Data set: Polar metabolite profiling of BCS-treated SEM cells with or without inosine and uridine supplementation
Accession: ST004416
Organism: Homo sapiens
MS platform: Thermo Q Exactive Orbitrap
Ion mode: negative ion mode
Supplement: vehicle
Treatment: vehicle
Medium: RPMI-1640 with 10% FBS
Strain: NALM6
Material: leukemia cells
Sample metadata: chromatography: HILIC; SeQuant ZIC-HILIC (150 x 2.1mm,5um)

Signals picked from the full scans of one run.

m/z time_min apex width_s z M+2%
94.981 0.16 4.2e6 6 - -
94.981 0.70 3.5e6 5 - -
94.981 0.80 3.4e6 14 - -
94.981 1.08 3.6e6 8 - -
94.981 1.18 3.6e6 6 - -
94.981 1.32 3.6e6 5 - -
94.981 1.75 4.0e6 74 - -
283.264 1.87 8.7e6 17 1 -
820.574 1.89 3.6e6 55 - -
255.233 1.91 1.2e7 22 1 -
227.202 1.93 8.9e6 22 1 -
885.554 1.93 4.5e6 23 1 -
788.549 1.94 2.7e6 23 1 -
792.543 1.94 2.1e6 46 - -
351.979 1.96 5.7e6 28 - -
260.992 1.96 2.7e6 23 - -
224.003 1.96 2.0e6 24 - -
821.578 1.96 1.8e6 41 1 -
422.996 1.98 6.2e8 24 1 8
379.007 1.98 5.3e8 24 1 9
226.018 1.98 1.5e8 24 1 5
242.013 1.98 2.8e7 24 1 5
152.990 1.98 1.2e7 28 1 6
454.968 1.98 7.4e6 23 - -
349.009 1.98 6.0e6 25 1 -
265.029 1.98 4.5e6 22 1 -
352.971 1.98 3.7e6 29 - -
420.033 1.98 2.3e6 23 1 -
347.035 1.98 2.1e6 26 1 -
847.005 2.00 1.1e8 15 1 25
153.998 2.00 9.0e7 24 1 5
94.114 2.00 5.1e6 14 - -
180.013 2.00 3.2e6 18 - -
832.987 2.00 2.6e6 16 1 21
94.226 2.00 1.9e6 14 - -
333.014 2.02 7.1e7 25 1 11
306.985 2.02 4.8e7 24 1 8
350.975 2.02 4.2e7 24 - -
332.006 2.02 8.5e6 23 - -
408.981 2.02 6.0e6 22 1 17
378.987 2.02 2.7e6 19 - -
364.990 2.04 4.7e6 24 - -
275.979 2.06 2.9e6 25 - -
276.987 2.06 2.9e6 24 - -
157.124 2.08 3.8e6 14 - -
374.245 2.08 2.4e6 21 1 -
242.177 2.14 1.1e7 14 1 -
333.091 2.14 1.8e6 18 1 -
192.050 2.17 2.5e6 14 - -
228.161 2.21 2.6e6 10 1 -
129.057 2.31 3.3e6 5 1 -
703.999 2.37 4.8e6 10 1 15
192.013 2.37 2.1e6 10 - -
155.987 2.38 9.5e6 9 1 32
135.058 2.38 8.3e6 11 1 -
236.003 2.38 3.1e6 10 1 7
161.037 2.38 2.0e6 9 1 -
190.055 2.58 2.5e6 16 1 -
646.987 2.65 5.5e6 28 - -
222.982 2.71 2.1e6 26 - -
110.992 2.73 2.5e6 5 - -
366.970 2.73 2.0e6 13 - -
126.970 2.75 2.8e6 5 - -
178.993 2.79 1.4e7 33 1 -
148.995 2.79 7.8e6 33 - -
458.909 2.81 1.4e7 21 1 20
126.970 2.86 9.3e6 7 - -
107.992 2.86 1.9e6 7 - -
94.981 2.88 3.5e6 20 - -
426.937 2.90 2.4e8 23 1 13
338.958 2.90 7.6e6 24 1 -
365.975 2.90 7.3e6 17 1 10
170.959 2.92 1.9e6 25 - -
292.964 2.94 1.2e7 28 - -
429.935 2.96 5.2e6 22 - -
818.972 2.96 2.5e6 9 1 29
291.956 2.96 2.2e6 31 - -
184.962 2.98 7.6e7 31 1 -
126.970 2.98 1.3e7 30 1 11
142.964 2.98 4.3e6 25 - -
123.010 2.98 3.0e6 16 - -
289.954 2.98 3.0e6 22 - -
228.951 3.00 1.6e7 30 1 11
154.964 3.04 3.2e7 37 1 10
140.983 3.04 6.2e6 6 - -
822.913 3.08 7.0e6 38 1 39
151.982 3.08 4.6e6 10 - -
136.005 3.08 2.3e6 32 - -
258.008 3.09 2.3e6 13 - -
395.015 3.09 2.0e6 8 - -
381.970 3.09 1.8e6 22 - -
186.958 3.11 7.4e6 29 - -
410.960 3.11 4.4e6 18 - -
382.947 3.11 3.6e6 28 - -
110.992 3.13 4.2e7 5 - -
151.982 3.15 4.9e6 5 - -
106.997 3.15 2.6e6 11 - -
94.996 3.17 3.0e6 14 - -
218.104 3.17 2.1e6 24 - -
122.992 3.21 4.2e7 14 - -
155.994 3.23 7.5e6 16 - -
106.997 3.23 3.0e6 6 - -
151.982 3.25 6.6e6 8 - -
307.002 3.25 2.4e6 7 - -
152.985 3.25 2.3e6 10 - -
395.995 3.25 2.2e6 9 - -
139.991 3.29 1.9e7 17 - -
258.095 3.29 4.8e6 13 - -
123.010 3.29 2.8e6 30 - -
87.996 3.32 3.6e6 16 - -
153.994 3.38 1.2e7 30 - -
410.960 3.38 2.5e6 14 - -
110.992 3.40 5.4e7 22 - -
134.008 3.40 3.1e6 11 - -
138.969 3.40 2.2e6 46 - -
278.983 3.40 2.1e6 30 - -
129.021 3.42 6.1e6 14 - -
122.992 3.46 5.6e7 24 - -
151.982 3.46 7.3e6 13 - -
257.869 3.46 5.9e6 3 - -
259.963 3.46 1.9e6 15 - -
87.996 3.48 4.6e6 11 - -
153.994 3.50 1.6e7 16 - -
138.993 3.50 3.1e6 20 - -
155.977 3.50 2.1e6 66 - -
307.000 3.50 2.1e6 7 - -
257.875 3.52 4.4e6 23 - -
258.008 3.52 4.4e6 10 - -
123.996 3.52 3.5e6 37 - -
395.015 3.52 3.1e6 11 - -
257.951 3.52 3.1e6 10 - -
153.990 3.52 2.7e6 29 - -
110.992 3.53 5.8e7 29 - -
306.967 3.53 3.9e6 15 - -
82.996 3.53 3.2e6 64 - -
353.974 3.53 2.7e6 14 - -
88.106 3.53 2.5e6 37 - -
193.008 3.55 1.1e7 98 - -
175.487 3.55 4.7e6 20 - -
307.004 3.55 3.2e6 13 - -
215.988 3.55 2.1e6 21 - -
258.012 3.57 2.6e6 20 - -
258.004 3.59 6.3e6 37 - -
261.973 3.59 5.5e6 28 - -
106.997 3.59 4.5e6 10 - -
234.985 3.59 3.4e6 66 - -
395.007 3.59 3.3e6 37 - -
257.935 3.59 2.7e6 31 - -
124.995 3.61 1.0e7 110 - -
258.096 3.61 5.0e6 16 - -
123.988 3.63 3.4e6 29 - -
258.999 3.63 2.6e6 34 - -
155.994 3.65 1.3e7 28 - -
258.092 3.65 8.2e6 62 - -
201.993 3.65 6.0e6 95 - -
164.019 3.65 2.5e6 60 - -
257.940 3.65 2.2e6 20 - -
151.982 3.67 8.8e6 13 - -
139.991 3.69 2.8e7 26 - -
107.992 3.69 8.4e6 103 - -
394.923 3.69 3.2e6 11 - -
106.997 3.71 4.4e6 7 - -
198.003 3.71 3.9e6 76 - -
258.024 3.71 2.2e6 23 - -
260.987 3.73 2.7e7 100 - -
233.982 3.73 1.9e7 100 - -
304.978 3.73 8.5e6 85 1 -
229.959 3.73 5.7e6 56 - -
201.002 3.73 5.4e6 94 - -
201.022 3.73 4.0e6 33 - -
206.991 3.73 3.6e6 53 - -
257.955 3.73 3.0e6 8 - -
168.985 3.75 1.1e7 107 - -
197.978 3.75 3.5e6 44 - -
257.871 3.76 7.0e6 40 - -
258.088 3.76 5.1e6 36 - -
395.015 3.78 2.7e6 6 - -
215.988 3.78 1.9e6 26 - -
152.990 3.80 2.3e8 105 - -
169.993 3.80 1.4e8 99 - -
273.976 3.80 6.5e7 99 - -
139.991 3.80 2.9e7 11 1 -
257.970 3.80 1.9e7 97 - -
215.995 3.80 7.1e6 91 - -
175.011 3.80 6.3e6 69 - -
262.988 3.80 3.4e6 48 - -
207.983 3.80 3.3e6 98 - -
261.990 3.80 3.2e6 16 - -
138.982 3.80 3.0e6 29 - -
121.001 3.80 2.5e6 51 - -
176.985 3.80 2.1e6 70 - -
124.000 3.82 6.6e6 38 - -
94.996 3.82 5.6e6 43 - -
259.970 3.82 5.1e6 62 - -
139.987 3.82 4.3e6 70 - -
258.008 3.82 3.7e6 21 - -
88.106 3.82 2.4e6 67 - -
154.986 3.84 1.1e7 103 - -
204.979 3.84 8.3e6 90 - -
151.982 3.84 7.6e6 8 - -
